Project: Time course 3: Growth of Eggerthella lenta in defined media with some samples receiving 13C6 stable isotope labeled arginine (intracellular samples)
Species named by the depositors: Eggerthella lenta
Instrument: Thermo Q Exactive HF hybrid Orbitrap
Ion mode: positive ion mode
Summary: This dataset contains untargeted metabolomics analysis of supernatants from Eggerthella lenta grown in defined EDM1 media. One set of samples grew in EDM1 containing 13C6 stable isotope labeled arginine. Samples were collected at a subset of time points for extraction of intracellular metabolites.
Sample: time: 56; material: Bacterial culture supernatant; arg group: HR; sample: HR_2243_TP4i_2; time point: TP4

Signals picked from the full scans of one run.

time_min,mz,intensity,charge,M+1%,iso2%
9.31,546.8128,4.4e4,-,-,-
9.33,70.0653,2.5e5,-,-,-
9.33,446.8347,1.7e5,-,-,-
9.33,200.0743,5.0e4,-,-,-
9.34,110.0714,2.8e5,-,-,-
9.34,214.0357,1.9e5,-,-,-
9.34,205.0907,4.6e4,-,-,-
9.34,204.0865,4.5e4,-,-,-
9.36,214.0323,3.5e5,-,-,-
9.36,177.1161,5.2e4,-,-,-
9.37,348.8577,2.2e5,-,-,-
9.37,178.0588,2.1e5,-,-,-
9.37,198.1813,1.6e5,-,-,-
9.37,344.2256,1.5e5,-,-,-
9.37,158.0237,1.4e5,-,-,-
9.37,103.9556,1.4e5,-,-,-
9.37,345.2289,1.0e5,-,-,-
9.37,231.1030,8.6e4,-,-,-
9.37,240.9255,5.7e4,-,-,-
9.37,158.0193,5.4e4,-,-,-
9.37,468.8174,4.6e4,-,-,-
9.38,77.0389,7.5e5,-,-,-
9.38,196.1616,2.4e5,-,-,-
9.38,215.0807,1.1e5,-,-,-
9.38,119.0857,7.3e4,-,-,-
9.38,105.9539,6.2e4,-,-,-
9.38,405.9506,6.1e4,-,-,-
9.38,232.1142,5.5e4,-,-,-
9.38,223.0545,4.7e4,-,-,-
9.39,60.0446,3.9e5,-,-,-
9.39,70.0653,2.5e5,-,-,-
9.39,215.1044,9.6e4,-,-,-
9.40,214.0410,5.5e4,-,-,-
9.42,90.0551,4.6e5,-,-,-
9.42,88.0758,1.7e5,-,-,-
9.42,213.2076,1.1e5,-,-,-
9.42,214.9773,1.1e5,-,-,-
9.42,121.9663,9.5e4,-,-,-
9.42,293.0983,4.6e4,-,-,-
9.43,214.1475,3.4e5,-,-,-
